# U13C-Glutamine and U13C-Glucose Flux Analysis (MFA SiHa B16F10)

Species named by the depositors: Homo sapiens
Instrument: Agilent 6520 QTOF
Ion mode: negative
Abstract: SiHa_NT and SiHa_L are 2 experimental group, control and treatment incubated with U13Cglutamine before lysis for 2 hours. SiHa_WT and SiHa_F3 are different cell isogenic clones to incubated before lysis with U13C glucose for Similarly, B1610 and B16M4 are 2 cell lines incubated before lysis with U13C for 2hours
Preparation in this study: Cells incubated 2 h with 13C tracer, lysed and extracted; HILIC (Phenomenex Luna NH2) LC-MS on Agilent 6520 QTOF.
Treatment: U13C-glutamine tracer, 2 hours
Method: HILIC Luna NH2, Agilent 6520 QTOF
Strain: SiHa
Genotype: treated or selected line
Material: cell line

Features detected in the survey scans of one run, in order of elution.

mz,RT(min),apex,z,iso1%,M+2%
270.936,12.79,1.1e3,-,-,-
405.159,12.80,2.4e3,-,-,-
253.022,12.80,2.1e3,-,-,-
331.268,12.80,1.3e3,-,-,-
235.181,12.80,1.3e3,-,-,-
257.047,12.84,1.6e3,-,-,-
176.929,12.85,2.6e3,-,-,-
253.020,12.87,2.1e3,-,-,-
192.070,12.87,1.9e3,-,-,-
255.019,12.87,1.3e3,-,-,-
285.099,12.89,2.4e3,-,-,-
174.059,12.89,2.0e3,-,-,-
274.053,12.89,1.5e3,-,-,-
310.897,12.90,1.9e3,-,-,-
288.905,12.90,1.3e3,-,-,-
473.284,12.90,9.9e2,-,-,-
234.925,12.92,1.7e3,-,-,-
214.918,12.94,1.1e3,-,-,-
318.149,13.00,1.0e3,-,-,-
314.874,13.00,9.8e2,-,-,-
291.101,13.00,9.8e2,-,-,-
202.056,13.02,1.1e3,-,-,-
361.190,13.02,9.9e2,-,-,-
983.001,13.04,1.5e3,-,-,-
186.974,13.04,1.3e3,-,-,-
288.067,13.04,9.9e2,-,-,-
146.030,13.05,1.5e3,-,-,-
137.936,13.05,1.0e3,-,-,-
249.036,13.07,1.9e3,-,-,-
210.925,13.07,1.0e3,-,-,-
358.881,13.07,1.0e3,-,-,-
274.055,13.09,1.7e3,-,-,-
405.157,13.10,2.7e3,-,-,-
177.038,13.12,2.2e3,-,-,-
254.907,13.12,1.9e3,-,-,-
98.953,13.14,2.6e3,-,-,-
138.943,13.14,2.4e3,-,-,-
233.047,13.14,2.2e3,-,-,-
283.265,13.14,1.5e3,1,27,-
158.950,13.14,1.3e3,-,-,-
